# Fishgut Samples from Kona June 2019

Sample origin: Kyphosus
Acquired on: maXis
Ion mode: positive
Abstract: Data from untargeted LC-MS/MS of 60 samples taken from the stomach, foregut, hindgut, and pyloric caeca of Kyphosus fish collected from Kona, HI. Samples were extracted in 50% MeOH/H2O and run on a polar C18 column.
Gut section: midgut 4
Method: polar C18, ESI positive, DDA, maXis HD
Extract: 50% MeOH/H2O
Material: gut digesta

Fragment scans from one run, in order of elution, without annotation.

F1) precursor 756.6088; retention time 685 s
DOMINANT, above 60% of base peak: 688.622. MAJOR, 25-60%: 689.625. MINOR, 5-25%: 123.044	226.952	620.391	690.633. TRACE, below 5%: 216.921	621.399	692.604	753.580.

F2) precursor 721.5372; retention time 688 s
DOMINANT, above 60% of base peak: 653.550. MAJOR, 25-60%: 654.549. MINOR, 5-25%: 80.948	226.953	655.559	662.613	685.436. TRACE, below 5%: 216.920.

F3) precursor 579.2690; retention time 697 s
DOMINANT, above 60% of base peak: 164.921. MAJOR, 25-60%: 142.939. MINOR, 5-25%: 576.479. TRACE, below 5%: 144.937	158.965	160.950	193.081	226.951	546.473	577.409	577.486.

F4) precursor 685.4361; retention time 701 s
DOMINANT, above 60% of base peak: 685.436. TRACE, below 5%: 619.529.

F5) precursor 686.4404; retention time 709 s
DOMINANT, above 60% of base peak: 686.438. MINOR, 5-25%: 158.964	533.455	534.461	619.530	619.575	620.398	620.563. TRACE, below 5%: 216.923	226.949	618.580	621.412	683.590.

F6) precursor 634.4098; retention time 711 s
DOMINANT, above 60% of base peak: 634.409. MAJOR, 25-60%: 158.964	226.951. MINOR, 5-25%: 90.978	164.921	250.250	264.271	396.214	632.584. TRACE, below 5%: 227.958	252.268	397.217.

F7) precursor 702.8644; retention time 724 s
DOMINANT, above 60% of base peak: 226.952. MAJOR, 25-60%: 158.965	634.409. MINOR, 5-25%: 90.977	362.926	430.909	633.540	635.410	636.409. TRACE, below 5%: 123.041	164.923	227.956	294.941.

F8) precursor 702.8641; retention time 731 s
DOMINANT, above 60% of base peak: 226.952. MAJOR, 25-60%: 634.410. MINOR, 5-25%: 158.964	294.939	362.927	635.411. TRACE, below 5%: 90.977	227.956	396.215	430.919	636.418.

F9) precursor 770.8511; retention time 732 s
DOMINANT, above 60% of base peak: 226.952. MINOR, 5-25%: 158.963	362.928	430.914	634.408	635.410. TRACE, below 5%: 90.978	227.957	294.944	498.902	636.414	702.401	706.630.

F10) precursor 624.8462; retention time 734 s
DOMINANT, above 60% of base peak: 622.030. MAJOR, 25-60%: 226.952. MINOR, 5-25%: 158.965	216.923	218.920	540.005	623.029. TRACE, below 5%: 90.978	352.898	393.973	455.987	475.996	477.989	558.018.

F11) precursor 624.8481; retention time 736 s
DOMINANT, above 60% of base peak: 622.029. MAJOR, 25-60%: 226.951. MINOR, 5-25%: 90.977	158.965	216.924	540.007	623.034. TRACE, below 5%: 200.952	218.919	352.898	393.970	413.976	476.000	477.985	541.005	558.019.

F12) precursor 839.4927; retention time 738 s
DOMINANT, above 60% of base peak: 226.952	839.493. MAJOR, 25-60%: 362.927. MINOR, 5-25%: 158.965	294.941	430.915	583.256	617.513	634.412	837.475. TRACE, below 5%: 200.950	216.921	227.957	270.988	301.210	363.930	431.918	498.898	566.884	584.255	635.412	636.413	702.391	837.659.

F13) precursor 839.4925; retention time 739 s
DOMINANT, above 60% of base peak: 839.492. MAJOR, 25-60%: 226.952. MINOR, 5-25%: 158.964	294.939	362.926	430.913	583.253	617.514	634.406	635.413	837.479. TRACE, below 5%: 227.956	301.210	379.283	431.918	498.903	566.888	584.257	618.514	636.421	702.394.

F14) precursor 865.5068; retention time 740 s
DOMINANT, above 60% of base peak: 865.508. MINOR, 5-25%: 226.952	583.251	609.269	863.497. TRACE, below 5%: 158.965	200.952	216.922	218.918	232.907	270.989	294.936	320.865	327.233	328.236	352.895	362.927	385.272	388.852	420.879	430.920	456.836	566.885	584.254	608.256	610.275	634.407	660.425.

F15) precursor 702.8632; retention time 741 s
DOMINANT, above 60% of base peak: 226.952. MINOR, 5-25%: 90.977	158.965	362.927	430.913. TRACE, below 5%: 227.955	294.939	634.410.
